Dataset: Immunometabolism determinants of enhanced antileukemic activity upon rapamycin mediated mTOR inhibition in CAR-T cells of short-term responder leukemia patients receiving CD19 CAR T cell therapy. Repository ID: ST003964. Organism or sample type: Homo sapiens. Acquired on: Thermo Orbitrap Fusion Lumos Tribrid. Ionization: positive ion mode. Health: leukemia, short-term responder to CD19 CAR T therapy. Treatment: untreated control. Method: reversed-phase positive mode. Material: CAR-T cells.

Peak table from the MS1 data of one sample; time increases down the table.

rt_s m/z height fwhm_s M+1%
69 238.8629 1.0e6 2 -
69 156.0768 9.8e5 2 -
69 740.9229 9.8e5 2 -
69 386.1027 9.4e5 2 -
69 383.1161 8.4e5 2 -
69 297.9677 8.0e5 2 -
69 718.9413 6.8e5 4 -
69 124.9375 6.7e5 2 -
69 260.0273 6.5e5 2 -
69 316.9825 5.8e5 2 -
69 149.9996 5.5e5 2 -
69 502.8244 2.0e6 2 -
69 323.0114 2.0e6 4 -
69 333.9650 1.7e6 2 -
69 398.8395 1.6e6 3 -
69 622.7827 1.4e6 2 -
69 326.0142 1.3e6 3 -
69 152.0318 1.1e6 4 -
69 332.0386 8.1e5 3 -
69 518.7981 6.4e5 6 -
69 244.8963 6.1e5 4 -
69 598.9826 5.8e5 2 -
69 327.9569 5.7e5 2 -
69 207.9982 5.4e5 4 -
69 445.9729 5.2e5 2 -
69 186.0162 3.6e5 3 -
70 240.9250 1.8e6 8 -
70 290.0014 1.4e6 4 -
70 114.0661 1.2e6 2 -
70 352.1648 1.1e6 2 -
70 409.9601 9.3e5 3 -
70 480.8423 8.2e5 7 -
70 386.1590 6.7e5 2 -
70 216.0632 6.4e5 3 -
70 360.8837 6.1e5 7 -
70 124.9998 4.4e5 2 -
70 365.9394 3.9e5 3 -
71 270.0642 1.7e6 5 -
71 279.0475 1.1e6 3 -
71 400.0508 6.8e5 5 -
